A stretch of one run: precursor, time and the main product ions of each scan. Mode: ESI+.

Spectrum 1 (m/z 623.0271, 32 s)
- Vs (over 70%): 623.0316 / 540.0063
- S (30 to 70%): 477.9896
- M (10 to 30%): 558.0172 / 393.9715 / 475.9939 / 455.9876 / 413.9773 / 331.9532 / 541.0089 / 415.9727
- W (up to 10%): 351.9619 / 289.9434 / 457.9835 / 333.9483 / 353.9555 / 125.9903 / 290.9278 / 559.0178 / 478.9920 / 329.9595 / 269.9358

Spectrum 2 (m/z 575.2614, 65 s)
- Vs (over 70%): 216.1221 / 234.1331
- S (30 to 70%): 575.2682
- M (10 to 30%): 232.1184 / 396.1861 / 557.2597 / 539.2449
- W (up to 10%): 217.1238 / 214.1045 / 378.1770 / 235.1379 / 198.1098 / 558.2547 / 379.1774 / 397.1880

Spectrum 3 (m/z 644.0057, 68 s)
- Vs (over 70%): 644.0148
- M (10 to 30%): 242.9286
- W (up to 10%): 258.8988 / 122.9247 / 368.8789 / 641.2879 / 260.8961 / 226.9576 / 158.9607 / 190.9097 / 232.9124 / 274.8700 / 378.8943 / 268.9488 / 412.9677 / 276.8697 / 259.8975 / 316.8737 / 642.2811 / 174.9374 / 522.2323 / 309.9050

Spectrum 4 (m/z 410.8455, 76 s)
- Vs (over 70%): 122.9241 / 216.1228
- M (10 to 30%): 190.9133 / 234.1341 / 198.1118
- W (up to 10%): 124.9228 / 206.8858 / 377.1897 / 217.1284 / 208.8841

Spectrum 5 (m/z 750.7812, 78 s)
- Vs (over 70%): 258.8983
- S (30 to 70%): 242.9242 / 122.9234 / 274.8710
- M (10 to 30%): 190.9111 / 394.8733 / 260.8958 / 326.8862 / 206.8835
- W (up to 10%): 174.9366 / 342.8572 / 378.8976 / 226.9517 / 462.8620 / 410.8453 / 276.8674 / 478.8339 / 124.9219 / 446.8864 / 106.9479

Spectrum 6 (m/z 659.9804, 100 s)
- Vs (over 70%): 189.0859
- S (30 to 70%): 641.2565 / 623.2485 / 605.2397
- M (10 to 30%): 642.2585 / 606.2480 / 317.1461 / 543.2375 / 640.2670 / 624.2468 / 587.2232 / 230.1388 / 190.0906
- W (up to 10%): 274.1267 / 318.1340 / 569.2184 / 212.1250 / 479.0301 / 643.2674 / 604.2491 / 525.2214 / 622.2448

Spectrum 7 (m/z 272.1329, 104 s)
- Vs (over 70%): 153.0647 / 195.0760
- S (30 to 70%): 213.0859
- M (10 to 30%): 175.1175 / 125.0692 / 272.1314
- W (up to 10%): 152.0816 / 141.1017 / 112.0848 / 156.0757 / 110.0696 / 214.0854 / 256.1244 / 211.1553 / 226.0772 / 137.0719 / 130.0851 / 148.1151 / 195.1156 / 183.1217 / 215.1422 / 111.0748

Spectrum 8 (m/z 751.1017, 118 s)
- Vs (over 70%): 622.0282 / 130.0852
- M (10 to 30%): 623.0295

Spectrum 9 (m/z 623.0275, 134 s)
- Vs (over 70%): 623.0320 / 540.0068
- S (30 to 70%): 477.9887
- M (10 to 30%): 558.0159 / 393.9706 / 475.9934 / 455.9866 / 413.9764 / 415.9727 / 331.9550 / 541.0078
- W (up to 10%): 351.9600 / 289.9419 / 329.9581 / 457.9808 / 395.9685 / 290.9274 / 125.9901 / 478.9914 / 247.9311 / 333.9509 / 269.9373

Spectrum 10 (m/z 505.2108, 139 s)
- Vs (over 70%): 205.0972 / 253.1174
- S (30 to 70%): 421.1715 / 235.1084
- M (10 to 30%): 189.0872 / 451.1801 / 233.0937 / 263.1028 / 286.1395 / 422.1745 / 112.0481 / 236.1118 / 155.0813
- W (up to 10%): 174.0779 / 281.1102 / 127.0864 / 254.1178 / 469.1916 / 452.1837 / 108.0443 / 206.1018 / 138.0544

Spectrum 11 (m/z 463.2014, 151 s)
- Vs (over 70%): 205.0965 / 379.1586
- S (30 to 70%): 253.1188 / 233.0926 / 235.1096 / 244.1295
- M (10 to 30%): 236.1000 / 138.0538 / 184.0570 / 254.1185 / 141.1010 / 409.1699 / 155.0812 / 380.1675 / 174.0699 / 281.1191 / 301.1417 / 156.0652
- W (up to 10%): 304.1285 / 263.1089 / 139.0628 / 324.1558

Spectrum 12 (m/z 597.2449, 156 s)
- Vs (over 70%): 447.1757
- S (30 to 70%): 542.2502 / 477.1893 / 513.2051 / 417.1689 / 429.1669 / 507.1982 / 399.1664 / 387.1525 / 248.1259 / 495.1990 / 478.1924
- M (10 to 30%): 543.2216 / 355.1717 / 339.1606 / 230.1168 / 489.1877 / 524.2489 / 321.1450 / 448.1648 / 496.2015 / 385.1723

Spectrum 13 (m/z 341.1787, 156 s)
- Vs (over 70%): 244.1288
- M (10 to 30%): 127.0852 / 147.0752 / 130.0498 / 341.1795 / 124.0410 / 189.0851 / 227.1015 / 245.1307 / 195.1057 / 215.1098
- W (up to 10%): 169.0582 / 167.1157 / 229.1244 / 110.0684 / 173.0894 / 152.0806 / 116.0726 / 326.1605 / 265.1140 / 126.0536 / 98.0578

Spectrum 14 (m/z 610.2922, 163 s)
- Vs (over 70%): 556.2660
- S (30 to 70%): 538.2529 / 557.2697
- M (10 to 30%): 574.2736 / 592.2910 / 555.2681 / 593.2902 / 225.1543 / 573.2807 / 537.2423 / 591.2847 / 255.1338 / 254.1879 / 338.2208 / 443.1712 / 496.2371
- W (up to 10%): 520.2449 / 394.2059 / 590.2869 / 214.1341 / 359.1830 / 226.0997

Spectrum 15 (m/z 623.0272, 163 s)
- Vs (over 70%): 623.0318 / 540.0063
- S (30 to 70%): 477.9878 / 558.0155
- M (10 to 30%): 475.9934 / 393.9698 / 455.9865 / 413.9760 / 415.9710 / 331.9521 / 541.0092
- W (up to 10%): 351.9607 / 289.9438 / 457.9797 / 353.9541 / 478.9885 / 287.9476 / 373.9628 / 559.0146 / 269.9342 / 290.9281 / 395.9672

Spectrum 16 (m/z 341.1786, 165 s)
- Vs (over 70%): 244.1294
- S (30 to 70%): 256.0804 / 147.0759 / 190.0705 / 304.1021
- M (10 to 30%): 322.1119 / 258.0964 / 144.0649 / 276.1117 / 227.1026 / 178.0708 / 130.0491 / 210.0811 / 245.1324 / 341.1789 / 143.0547
- W (up to 10%): 172.0601 / 97.0304 / 114.0551 / 142.0506 / 153.0637 / 171.0784

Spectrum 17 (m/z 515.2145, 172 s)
- Vs (over 70%): 515.2195
- S (30 to 70%): 155.0458
- M (10 to 30%): 386.1718 / 311.1484 / 351.1354 / 294.1187 / 205.0836 / 269.0673 / 344.1604
- W (up to 10%): 172.0693 / 215.1159 / 112.0848 / 197.1062 / 228.1173 / 164.1022 / 211.1119 / 169.1058 / 187.0720 / 188.0706 / 130.0435 / 212.0974 / 272.0617

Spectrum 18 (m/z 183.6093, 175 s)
- Vs (over 70%): 110.0718 / 156.0767
- M (10 to 30%): 157.0812
- W (up to 10%): 139.0480 / 128.0648 / 175.1133 / 159.9640 / 105.9334 / 166.0645 / 177.9790 / 182.0875 / 178.1367 / 121.0763 / 153.9516 / 105.9978 / 122.0937 / 158.0726 / 141.0650

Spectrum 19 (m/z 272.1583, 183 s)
- Vs (over 70%): 211.1075
- M (10 to 30%): 141.0658 / 212.1091 / 270.1573 / 169.1307 / 183.1092 / 165.1008
- W (up to 10%): 210.1238 / 175.1168

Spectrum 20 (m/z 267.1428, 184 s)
- Vs (over 70%): 211.1069
- S (30 to 70%): 267.1430 / 123.0773 / 209.1404 / 237.1345 / 122.0705 / 239.1487
- M (10 to 30%): 124.0850 / 238.1345 / 249.1377 / 139.0948 / 110.0697 / 141.0655
- W (up to 10%): 219.1244 / 164.1169 / 148.0904 / 98.0583 / 165.1048 / 148.1150 / 195.1442 / 129.0960 / 227.1407

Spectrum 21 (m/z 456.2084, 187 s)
- Vs (over 70%): 286.1376
- S (30 to 70%): 189.0838 / 171.0775
- M (10 to 30%): 127.0864 / 155.0833 / 400.1779 / 225.1220 / 227.0593 / 169.0572 / 316.1341 / 198.1155 / 197.1036 / 343.1681
- W (up to 10%): 416.8643 / 175.9898 / 167.0811 / 188.0930 / 405.8466 / 224.0994 / 329.1516 / 137.9660 / 195.0860

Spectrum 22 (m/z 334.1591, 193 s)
- Vs (over 70%): 159.1109
- M (10 to 30%): 114.0898 / 130.0844
- W (up to 10%): 149.0624 / 160.1150 / 225.1112 / 155.0861 / 130.0460 / 115.0858 / 182.0456 / 161.1179 / 247.1002 / 148.0627 / 95.0602 / 140.0730 / 298.1276 / 177.0668 / 204.0850 / 110.0713 / 156.0656 / 258.1023 / 176.0870

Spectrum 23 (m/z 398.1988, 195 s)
- Vs (over 70%): 223.1542 / 178.1320 / 110.0700
- M (10 to 30%): 251.1536 / 380.0163 / 179.1319 / 206.1290 / 189.0858 / 138.0651 / 263.9512 / 302.1459 / 177.1159 / 156.0606
- W (up to 10%): 224.1533 / 318.6588 / 364.1779 / 362.0025 / 212.1018 / 296.1590 / 362.1788 / 312.1354 / 112.0531

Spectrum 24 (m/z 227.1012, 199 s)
- Vs (over 70%): 209.1272
- S (30 to 70%): 141.0647 / 125.0706
- M (10 to 30%): 120.0783 / 211.0723 / 184.1057 / 212.9463 / 137.0729 / 166.0978 / 181.1330 / 182.0922 / 200.0961 / 210.1251
- W (up to 10%): 156.0748 / 116.0673 / 112.0522 / 169.0543 / 191.1164 / 97.0561 / 153.9636 / 142.0859 / 109.0686

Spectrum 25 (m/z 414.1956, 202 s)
- Vs (over 70%): 244.1300
- S (30 to 70%): 301.1485 / 189.0923
- M (10 to 30%): 127.0849 / 211.1071 / 155.0827 / 217.1192 / 396.1919 / 143.0824 / 171.0728 / 318.1402 / 322.1476 / 156.0681 / 226.1224 / 227.1023
- W (up to 10%): 248.1438 / 209.1290 / 110.0706 / 306.1605 / 199.1037 / 268.1273 / 228.1340

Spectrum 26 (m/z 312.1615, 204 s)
- Vs (over 70%): 169.0981
- S (30 to 70%): 276.0894 / 282.1528 / 294.1048 / 195.0753
- M (10 to 30%): 155.0810 / 230.0841 / 141.1018 / 187.1045 / 120.0795 / 156.0799 / 184.0610 / 110.0698 / 112.0990 / 305.1505 / 126.0526 / 273.1432 / 214.1360 / 197.1023 / 133.0254 / 286.1519 / 263.1140

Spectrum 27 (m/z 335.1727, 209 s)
- Vs (over 70%): 159.1127
- S (30 to 70%): 189.0863
- M (10 to 30%): 173.1265 / 335.1773 / 183.1093 / 253.1239 / 237.0846 / 199.0729 / 130.0852 / 148.0649 / 197.1025 / 203.0616 / 241.1160 / 187.1090 / 160.1126 / 242.1161 / 227.1417 / 273.1418 / 274.1338 / 102.0581 / 112.0877 / 324.1662

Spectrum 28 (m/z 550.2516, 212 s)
- Vs (over 70%): 514.2385 / 209.1279
- S (30 to 70%): 304.1634 / 496.2316 / 207.1098
- M (10 to 30%): 412.2047 / 225.1212 / 515.2514 / 454.2184 / 533.2468 / 436.2030 / 395.1949 / 335.1827 / 394.2037 / 497.2415 / 465.2067 / 452.1823 / 494.0048 / 451.4493 / 179.1190 / 401.2389 / 370.1869

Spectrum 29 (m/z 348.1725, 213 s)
- Vs (over 70%): 173.1276
- S (30 to 70%): 152.0549
- M (10 to 30%): 201.1248 / 313.1428
- W (up to 10%): 229.1149 / 272.1339 / 129.1016 / 101.0705 / 247.1291 / 175.1129 / 169.0925 / 174.1310 / 214.0853 / 225.0846 / 211.1450 / 346.1766 / 201.0867 / 233.1185 / 317.0047 / 242.1098 / 230.1147 / 284.8793

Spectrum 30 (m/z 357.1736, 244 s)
- Vs (over 70%): 187.1078
- S (30 to 70%): 143.0812 / 155.0799
- M (10 to 30%): 127.0855 / 244.1293 / 357.1772 / 171.0790 / 203.1032 / 188.1069 / 227.1074 / 176.0662 / 209.0957 / 195.0782 / 135.0542 / 196.1069
- W (up to 10%): 211.1130 / 148.0586 / 286.1524 / 311.1749 / 176.1019 / 170.0291 / 228.1427

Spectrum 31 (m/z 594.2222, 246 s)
- Vs (over 70%): 189.0865
- M (10 to 30%): 237.0879 / 179.0788 / 207.0742 / 278.1102 / 251.0654 / 540.1971 / 466.1886 / 416.8228 / 255.0917 / 322.0981 / 294.1015 / 388.1394 / 352.1231 / 510.1816 / 371.1495 / 354.1292 / 227.1074 / 299.0981 / 353.1161 / 276.1033 / 250.1224

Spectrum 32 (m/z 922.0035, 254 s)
- Vs (over 70%): 922.0111
- M (10 to 30%): 430.8622 / 350.8990 / 338.8977
- W (up to 10%): 528.8347 / 136.9381 / 482.2102 / 218.9380 / 268.1675 / 430.1930 / 448.8623 / 483.2138 / 472.2330 / 789.9688 / 432.1342 / 480.7088 / 534.2795 / 434.1821 / 670.2949 / 406.2051 / 130.1591 / 844.3383

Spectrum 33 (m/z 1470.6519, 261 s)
- Vs (over 70%): 196.9608 / 294.9380 / 392.9135 / 490.8938 / 588.8698
- S (30 to 70%): 686.8481
- M (10 to 30%): 882.8107 / 784.8292 / 394.9149
- W (up to 10%): 1274.7087 / 1176.7191 / 1078.7334 / 980.7587 / 590.8690 / 279.0462

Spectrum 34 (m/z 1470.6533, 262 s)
- Vs (over 70%): 392.9151 / 294.9377 / 196.9597 / 490.8905
- S (30 to 70%): 588.8677 / 686.8478
- M (10 to 30%): 784.8173 / 882.7990
- W (up to 10%): 98.9845 / 980.7731 / 394.9191 / 1176.7334 / 492.8969 / 1078.7689 / 785.0992 / 1078.7312 / 1274.7273

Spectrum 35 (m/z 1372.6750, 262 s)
- Vs (over 70%): 392.9155 / 294.9366 / 490.8933
- S (30 to 70%): 196.9608 / 588.8679
- M (10 to 30%): 686.8438
- W (up to 10%): 882.7881 / 784.8098 / 296.9552

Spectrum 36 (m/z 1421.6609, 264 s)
- Vs (over 70%): 196.9602 / 294.9374
- S (30 to 70%): 392.9134 / 588.8655 / 490.8957
- M (10 to 30%): 686.8467 / 784.8260 / 882.8049
- W (up to 10%): 980.7789 / 98.9868 / 539.0051 / 441.0464 / 491.8965

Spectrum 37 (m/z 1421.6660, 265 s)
- Vs (over 70%): 196.9588 / 392.9143 / 294.9359
- S (30 to 70%): 490.8925 / 588.8657 / 686.8461
- M (10 to 30%): 784.8258 / 882.8099 / 980.7706
- W (up to 10%): 441.0290 / 343.0496 / 539.0404 / 1078.7516 / 1176.7388 / 98.9844 / 444.0300 / 486.1285 / 739.7426 / 98.9427 / 785.2159

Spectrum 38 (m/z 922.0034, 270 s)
- Vs (over 70%): 922.0110
- S (30 to 70%): 430.8585
- M (10 to 30%): 350.8936
- W (up to 10%): 385.6934 / 368.9064 / 240.9238 / 332.8945 / 332.1579 / 294.9373 / 491.7328 / 524.2400 / 528.8359 / 336.6782 / 196.9633 / 819.2068 / 288.9327 / 432.2185 / 531.7459 / 448.8865 / 565.9736 / 569.7734 / 352.8921

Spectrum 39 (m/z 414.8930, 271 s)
- Vs (over 70%): 120.9653
- M (10 to 30%): 218.9418 / 149.0600 / 336.9050
- W (up to 10%): 138.9754 / 318.8967 / 256.9419 / 245.0749 / 286.1353

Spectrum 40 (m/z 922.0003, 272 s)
- Vs (over 70%): 922.0103
- S (30 to 70%): 430.8599
- M (10 to 30%): 350.9014
- W (up to 10%): 136.9362 / 332.8807 / 234.9133 / 430.9002 / 430.3991 / 847.7032 / 565.9653 / 302.1198 / 623.8119 / 790.0323 / 284.1444 / 324.6583 / 120.9638 / 480.7210 / 383.7160 / 333.1605 / 531.8658 / 338.9038 / 385.6797

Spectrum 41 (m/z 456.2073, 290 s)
- Vs (over 70%): 286.1403
- S (30 to 70%): 171.0778
- M (10 to 30%): 189.0848 / 275.1402 / 143.0851 / 155.0790 / 456.2110 / 187.1083 / 229.1316 / 102.0563 / 412.2339
- W (up to 10%): 138.0956 / 372.1886 / 287.1591 / 193.1046 / 321.0728 / 308.1698 / 127.0919 / 168.0806 / 266.2153 / 258.8760 / 306.1358

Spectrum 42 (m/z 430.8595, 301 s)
- Vs (over 70%): 270.9277
- S (30 to 70%): 252.9197
- M (10 to 30%): 234.9079 / 350.9019 / 157.1012 / 190.9625 / 173.1262 / 154.9438 / 288.9464 / 159.1092 / 136.9308 / 187.1061
- W (up to 10%): 413.2082 / 334.1635 / 339.6956 / 172.9530 / 285.1364 / 313.0699 / 145.0581 / 354.1503 / 121.0371 / 162.0176

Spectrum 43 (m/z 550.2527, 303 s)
- Vs (over 70%): 514.2421
- S (30 to 70%): 209.1277 / 304.1634 / 515.2342
- M (10 to 30%): 207.1172 / 532.2566 / 179.1195 / 496.2258 / 305.1627 / 478.2137 / 286.1394 / 533.2578 / 466.2185 / 292.1653 / 436.2074 / 412.2185 / 353.1961 / 376.1948 / 550.2499 / 268.1659 / 353.1632
- W (up to 10%): 210.1310

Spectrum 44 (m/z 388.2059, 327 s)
- Vs (over 70%): 179.1177 / 209.1288 / 304.1652
- S (30 to 70%): 207.1119
- M (10 to 30%): 305.1649 / 181.1295 / 370.2013 / 210.1318 / 334.1788 / 388.2085 / 226.1574 / 316.1654
- W (up to 10%): 180.1190 / 125.0712 / 153.0674 / 154.0696 / 352.1794 / 182.1398 / 210.1084 / 209.0605 / 227.0683 / 255.1414

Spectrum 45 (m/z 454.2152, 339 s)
- Vs (over 70%): 370.1742 / 245.1282
- S (30 to 70%): 275.1345 / 418.2013
- M (10 to 30%): 382.1769 / 246.1311 / 273.1198 / 436.2097 / 454.2193 / 371.1791 / 136.0765 / 400.1950 / 276.1395 / 217.1285 / 230.1317 / 383.1703 / 402.1802
- W (up to 10%): 171.0813 / 305.1869 / 274.1324 / 138.0929 / 286.1347

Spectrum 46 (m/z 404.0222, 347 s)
- Vs (over 70%): 112.0493
- M (10 to 30%): 174.0906 / 284.0917 / 128.0731
- W (up to 10%): 238.1481 / 244.1234 / 322.1489 / 158.0807 / 169.0619 / 274.0031 / 120.0727 / 282.1186 / 139.0831 / 114.0528 / 200.0537 / 210.1360 / 307.0414 / 244.1467 / 98.0169 / 260.1665 / 225.1246 / 266.1687

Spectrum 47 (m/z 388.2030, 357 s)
- Vs (over 70%): 304.1650 / 209.1280
- S (30 to 70%): 179.1187 / 306.1794 / 207.1109
- M (10 to 30%): 305.1643 / 238.1549 / 334.1786 / 181.1335 / 130.0469 / 226.1569 / 211.1462 / 147.0847 / 199.0685 / 110.0698 / 162.0656
- W (up to 10%): 181.1052 / 180.1173 / 190.0602 / 145.0678 / 172.0586 / 180.0647

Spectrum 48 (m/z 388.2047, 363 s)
- Vs (over 70%): 209.1302 / 238.1527 / 179.1180 / 304.1648
- S (30 to 70%): 207.1115
- M (10 to 30%): 306.1817 / 181.1330 / 210.1300 / 130.0487 / 211.1461 / 239.1579 / 191.1167 / 112.0500 / 125.0736 / 336.1936
- W (up to 10%): 334.1748 / 141.1006 / 145.0574 / 180.1209 / 307.1853 / 226.1568 / 306.0439

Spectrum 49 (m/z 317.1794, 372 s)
- Vs (over 70%): 261.1235
- M (10 to 30%): 233.1291 / 149.0603 / 136.0760 / 220.0731 / 216.1009 / 130.0506 / 101.0691 / 122.0737 / 210.0715 / 102.0576 / 155.0869 / 260.1339 / 127.0839 / 148.0791 / 147.0772
- W (up to 10%): 183.1478 / 209.0982 / 105.0338 / 303.1501 / 193.7724 / 189.1199

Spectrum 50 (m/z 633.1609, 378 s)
- Vs (over 70%): 268.1033 / 136.0601
- M (10 to 30%): 269.1066
- W (up to 10%): 155.0788 / 497.5849 / 270.1304 / 470.2489 / 596.0803

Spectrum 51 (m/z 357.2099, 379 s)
- Vs (over 70%): 183.1474
- S (30 to 70%): 130.0503 / 147.0741
- M (10 to 30%): 184.1474 / 110.0737 / 260.1563 / 183.1140 / 211.1461 / 147.1120 / 284.1077
- W (up to 10%): 129.1052 / 261.1696 / 257.1556 / 184.1112 / 186.0708 / 324.1671 / 179.1169 / 198.0914 / 134.0606 / 187.0673 / 153.0434 / 245.0931

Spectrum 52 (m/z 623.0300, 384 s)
- Vs (over 70%): 623.0311 / 540.0046
- S (30 to 70%): 477.9885
- M (10 to 30%): 558.0147 / 393.9718 / 475.9948 / 455.9881 / 413.9749 / 415.9705 / 331.9535 / 541.0070
- W (up to 10%): 351.9613 / 457.9809 / 289.9405 / 287.9464 / 353.9520 / 373.9648 / 395.9660 / 329.9568 / 247.9328 / 559.0192 / 478.9851

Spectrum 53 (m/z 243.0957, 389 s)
- Vs (over 70%): 197.0948
- S (30 to 70%): 225.0857
- M (10 to 30%): 141.0665 / 198.0932
- W (up to 10%): 132.0698 / 114.0554 / 226.0923 / 227.0339 / 134.0653 / 197.1822 / 192.1223 / 145.9263 / 214.0800 / 240.1250 / 194.0973 / 113.0718 / 116.0694 / 151.0879 / 110.0731

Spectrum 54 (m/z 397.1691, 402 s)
- Vs (over 70%): 225.0875
- S (30 to 70%): 197.0887
- M (10 to 30%): 243.0981 / 132.0632
- W (up to 10%): 203.0700 / 380.1885 / 166.0493 / 198.1060 / 146.0548 / 242.1067 / 147.0768 / 226.0883 / 325.1468 / 183.0944 / 289.0638 / 229.9966 / 368.1400 / 142.9339 / 317.1322 / 98.0603 / 172.1089 / 180.0894

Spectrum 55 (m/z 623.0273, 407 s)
- Vs (over 70%): 623.0322 / 540.0059
- S (30 to 70%): 477.9900 / 558.0161
- M (10 to 30%): 475.9930 / 455.9871 / 393.9707 / 413.9773 / 415.9727 / 541.0101
- W (up to 10%): 331.9528 / 351.9601 / 289.9435 / 457.9806 / 478.9899 / 333.9500 / 353.9519 / 290.9271 / 269.9368 / 291.9380 / 559.0198 / 395.9655

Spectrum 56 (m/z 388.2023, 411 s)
- Vs (over 70%): 209.1280 / 179.1186
- S (30 to 70%): 181.1328 / 304.1646 / 306.1764 / 207.1124
- M (10 to 30%): 211.1413 / 210.1298 / 388.2070 / 370.1980 / 305.1696 / 127.0862 / 228.1679 / 336.1852 / 238.1485
- W (up to 10%): 96.0425 / 111.0383 / 208.1116 / 354.2018 / 125.0667 / 316.1673 / 180.1188

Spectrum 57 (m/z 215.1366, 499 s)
- Vs (over 70%): 125.0700
- M (10 to 30%): 195.0762 / 173.1098 / 133.0764 / 158.0812 / 126.0712
- W (up to 10%): 139.1262 / 153.0641 / 140.1226 / 130.0642 / 139.0844 / 98.0939 / 137.0719 / 97.0741 / 213.1023 / 143.0607 / 107.0537 / 156.1090 / 114.0536 / 154.0672 / 186.1043 / 171.0454

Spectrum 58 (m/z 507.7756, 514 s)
- Vs (over 70%): 217.1329
- S (30 to 70%): 213.1230 / 245.1266 / 352.1858 / 376.7122 / 155.0802
- M (10 to 30%): 322.1751 / 183.1480 / 337.2209 / 365.2199 / 120.0794 / 299.6766 / 218.1369 / 377.2148 / 252.1353 / 424.2089
- W (up to 10%): 199.1422 / 197.1285 / 334.1763 / 201.1252 / 367.7110 / 370.2016

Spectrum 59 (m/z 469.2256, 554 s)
- Vs (over 70%): 181.0968 / 197.1281
- S (30 to 70%): 209.0917 / 243.1331
- M (10 to 30%): 132.1025 / 102.0564 / 338.1357 / 244.1328 / 198.1311
- W (up to 10%): 129.0665 / 191.0844 / 210.0955 / 199.1075 / 183.1109 / 227.1017 / 182.1002 / 153.1017 / 225.1230 / 215.1396 / 207.1051

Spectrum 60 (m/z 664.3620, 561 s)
- Vs (over 70%): 244.1290
- M (10 to 30%): 229.1535 / 322.1724 / 147.0762 / 245.1298 / 169.1359
- W (up to 10%): 348.0698 / 440.2523 / 326.2039 / 227.1013 / 211.1416 / 323.1783 / 130.0554

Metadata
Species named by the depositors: Colostethus panamansis
MS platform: maXis
Sample: medium: R2A broth; extract: ethyl acetate; setting: ventral skin
Title: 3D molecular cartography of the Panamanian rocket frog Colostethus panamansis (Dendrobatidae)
